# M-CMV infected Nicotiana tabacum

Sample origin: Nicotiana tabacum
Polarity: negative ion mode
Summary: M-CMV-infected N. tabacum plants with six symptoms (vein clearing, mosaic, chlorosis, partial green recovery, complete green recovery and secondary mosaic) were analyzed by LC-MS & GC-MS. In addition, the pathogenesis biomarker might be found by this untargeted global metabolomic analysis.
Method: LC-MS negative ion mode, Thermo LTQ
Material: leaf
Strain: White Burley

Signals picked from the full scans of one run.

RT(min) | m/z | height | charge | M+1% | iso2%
4.35 | 660.4 | 1.7e3 | - | - | -
4.35 | 260.4 | 6.8e2 | - | - | -
4.36 | 257.1 | 1.9e3 | - | - | -
4.36 | 236.2 | 1.5e3 | - | - | -
4.36 | 258.4 | 8.7e2 | - | - | -
4.36 | 338.3 | 7.8e2 | - | - | -
4.36 | 450.6 | 7.0e2 | - | - | -
4.36 | 512.4 | 6.8e2 | - | - | -
4.37 | 254.6 | 2.6e3 | - | - | -
4.37 | 356.9 | 1.5e3 | - | - | -
4.37 | 398.2 | 1.0e3 | - | - | -
4.37 | 445.3 | 1.0e3 | - | - | -
4.37 | 406.5 | 9.9e2 | - | - | -
4.37 | 516.9 | 7.8e2 | - | - | -
4.37 | 525.2 | 7.6e2 | - | - | -
4.37 | 314.3 | 7.4e2 | - | - | -
4.37 | 369.2 | 7.0e2 | - | - | -
4.37 | 446.4 | 6.9e2 | - | - | -
4.37 | 465.2 | 1.2e3 | - | - | -
4.38 | 715.1 | 5.0e3 | 1 | 27 | -
4.38 | 349.3 | 2.7e3 | - | - | -
4.38 | 835.4 | 2.2e3 | - | - | -
4.38 | 761.4 | 1.3e3 | 1 | 50 | -
4.38 | 502.5 | 7.1e2 | - | - | -
4.39 | 371.2 | 2.0e3 | - | - | -
4.39 | 372.3 | 1.4e3 | - | - | -
4.39 | 579.3 | 1.2e3 | - | - | -
4.39 | 368.3 | 1.1e3 | - | - | -
4.39 | 415.1 | 9.8e2 | - | - | -
4.39 | 484.5 | 8.7e2 | - | - | -
4.39 | 361.3 | 8.6e2 | - | - | -
4.39 | 404.8 | 6.8e2 | - | - | -
4.39 | 737.4 | 6.8e2 | - | - | -
4.39 | 511.3 | 6.7e2 | - | - | -
4.40 | 563.1 | 1.2e3 | - | - | -
4.40 | 646.9 | 1.1e3 | 1 | 60 | -
4.40 | 426.3 | 1.0e3 | - | - | -
4.40 | 580.7 | 9.1e2 | - | - | -
4.40 | 408.3 | 9.0e2 | - | - | -
4.40 | 612.4 | 8.3e2 | - | - | -
